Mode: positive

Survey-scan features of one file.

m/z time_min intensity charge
579.292 5.96 4.5e3 -
619.285 5.96 3.0e3 1
635.253 5.96 2.9e3 1
790.554 5.96 2.9e3 -
482.323 5.96 2.0e4 -
395.276 5.96 4.9e3 1
260.638 5.96 3.2e3 -
635.247 5.96 2.9e3 1
603.532 5.96 2.8e3 -
570.282 5.96 2.8e3 1
619.276 5.96 2.5e3 1
526.293 5.97 1.7e4 1
82.015 5.97 3.4e3 -
358.134 5.97 2.6e3 -
330.128 5.97 4.4e3 2
603.291 5.98 1.3e4 -
659.245 5.98 8.4e3 1
643.281 5.98 6.6e3 1
522.282 5.98 4.4e3 1
302.214 5.99 7.8e3 1
337.272 5.99 5.0e3 1
590.321 5.99 4.2e3 1
546.280 5.99 2.5e3 -
500.272 5.99 7.4e3 1
303.646 5.99 7.0e3 2
258.623 5.99 6.1e3 2
479.185 5.99 5.1e3 -
460.278 5.99 3.2e3 -
473.198 6.00 8.2e3 1
516.241 6.00 5.8e3 -
270.622 6.00 4.2e3 -
497.197 6.00 3.5e3 -
540.240 6.00 3.4e3 1
318.877 6.01 8.2e3 -
151.035 6.01 5.9e3 -
605.303 6.02 9.6e3 -
558.288 6.02 5.9e3 -
291.646 6.02 1.9e4 2
566.321 6.02 1.6e4 1
321.623 6.02 1.3e4 2
459.354 6.02 1.2e4 1
621.282 6.02 8.9e3 -
483.244 6.02 5.5e3 -
539.313 6.02 5.3e3 2
628.294 6.02 5.3e3 -
313.634 6.02 5.1e3 2
588.311 6.02 4.5e3 1
627.293 6.02 3.6e3 -
523.342 6.02 3.1e3 -
333.621 6.02 2.8e3 2
330.613 6.02 2.7e3 -
551.311 6.02 2.4e3 -
271.656 6.03 1.0e4 1
457.397 6.03 1.6e4 1
236.999 6.03 2.6e3 -
314.305 6.04 9.6e3 1
327.078 6.04 3.7e3 1
217.101 6.04 3.4e3 -
133.063 6.06 2.9e3 -
239.966 6.07 8.7e3 -
282.903 6.07 4.4e3 -
289.153 6.07 3.4e3 -
125.082 6.07 2.7e3 -
318.239 6.07 2.6e3 -
255.942 6.08 1.3e4 -
472.340 6.08 4.3e3 1
261.110 6.09 3.2e3 -
257.975 6.10 3.1e3 -
233.077 6.10 2.4e3 -
371.357 6.10 2.7e3 -
256.954 6.11 3.2e3 -
125.086 6.12 2.9e3 -
235.169 6.12 1.5e4 -
330.335 6.12 1.1e4 1
448.340 6.13 1.7e4 1
386.325 6.13 1.4e4 1
508.338 6.13 6.0e3 1
225.911 6.13 3.8e3 -
528.307 6.13 3.5e3 1
218.974 6.13 2.4e3 -
475.411 6.13 2.3e3 1
217.104 6.14 4.0e3 -
479.258 6.14 2.4e3 -
758.566 6.14 2.4e3 -
454.290 6.15 6.3e3 1
424.553 6.15 3.8e3 -
446.324 6.15 3.0e3 1
365.138 6.15 2.3e3 1
570.354 6.15 5.6e3 1
546.354 6.15 4.0e3 1
603.539 6.16 2.4e3 -
280.232 6.16 3.3e3 -
462.298 6.17 3.4e3 -
580.291 6.17 1.3e4 1
268.147 6.17 8.7e3 -
309.623 6.17 5.9e3 2
496.567 6.17 5.1e3 -
597.280 6.17 3.9e3 1
276.650 6.17 3.6e3 2
280.235 6.17 2.7e3 -
268.656 6.17 2.4e3 -
301.634 6.17 2.4e3 -
341.317 6.18 2.8e3 -
564.313 6.18 2.3e3 -
286.310 6.18 3.4e3 -
340.320 6.19 1.2e4 -
475.214 6.20 3.9e3 -
359.173 6.20 3.9e3 1
257.210 6.21 3.8e3 -
437.197 6.21 2.6e3 -
339.288 6.21 2.0e4 -
502.288 6.21 5.7e3 1
259.631 6.21 5.5e3 2
217.101 6.22 4.0e3 -
301.075 6.22 3.6e3 -
118.122 6.23 1.9e4 1
255.942 6.23 1.2e4 -
628.343 6.23 2.7e3 -
504.307 6.24 1.0e4 1
61.008 6.24 5.4e3 -
358.261 6.24 2.8e3 -
548.295 6.25 3.2e3 1
412.340 6.25 3.2e3 -
303.231 6.25 2.8e3 1
796.539 6.25 9.4e3 1
605.321 6.25 6.2e3 -
414.335 6.25 3.0e3 -
363.288 6.25 2.4e3 -
332.328 6.26 2.8e3 1
292.656 6.26 7.6e3 2
568.333 6.26 3.8e3 1
229.139 6.26 3.3e3 -
757.468 6.27 9.7e3 1
253.235 6.27 2.6e3 -
316.230 6.27 1.2e4 1
297.260 6.27 5.3e3 1
279.229 6.27 3.3e3 -
331.179 6.27 2.9e3 -
256.954 6.27 2.4e3 -
329.209 6.28 1.1e4 1
151.096 6.28 9.9e3 1
313.554 6.28 6.2e3 -
375.206 6.28 5.4e3 1
401.287 6.28 4.7e3 -
555.293 6.28 4.2e3 1
611.246 6.28 4.1e3 1
165.103 6.28 3.4e3 -
595.282 6.28 3.0e3 -
373.231 6.28 2.5e3 -
476.273 6.28 2.1e4 1
492.240 6.28 1.2e4 1
336.308 6.28 1.1e4 1
449.197 6.28 6.5e3 1
352.305 6.28 3.9e3 1
729.414 6.28 3.4e3 1
255.628 6.28 3.4e3 -
691.462 6.28 3.3e3 -
538.244 6.28 3.2e3 -
436.281 6.29 1.6e4 1
246.623 6.29 1.4e4 2
380.335 6.29 5.2e3 -
490.221 6.29 2.3e3 -
494.290 6.30 9.9e3 2
685.390 6.30 5.1e3 1
664.724 6.30 4.2e3 -
343.196 6.30 2.8e3 -
513.261 6.30 2.4e3 -
390.337 6.31 6.6e3 1
647.436 6.31 6.4e3 1
277.665 6.31 4.5e3 -
327.119 6.31 2.6e3 -
118.064 6.31 1.1e4 -
280.170 6.31 1.0e4 -
991.668 6.31 9.7e3 1
184.072 6.31 9.5e3 -
762.979 6.31 8.2e3 2
318.118 6.31 5.5e3 -
665.257 6.31 4.8e3 -
619.264 6.31 4.4e3 -
258.643 6.31 4.2e3 2
565.780 6.31 4.2e3 1
570.266 6.31 3.6e3 -
534.789 6.31 3.4e3 -
557.288 6.31 3.3e3 -
475.216 6.31 3.3e3 -
326.109 6.31 2.9e3 -
576.275 6.31 2.9e3 -
648.269 6.31 2.6e3 1
218.980 6.31 2.4e3 -
526.301 6.32 1.7e4 2
564.313 6.32 1.6e4 1
497.972 6.32 1.4e4 -
301.633 6.32 1.4e4 2
507.324 6.32 1.3e4 2
502.346 6.32 1.1e4 1
518.732 6.32 9.1e3 -
586.304 6.32 9.1e3 1
524.297 6.32 9.0e3 1
289.177 6.32 8.7e3 2
602.273 6.32 8.4e3 -
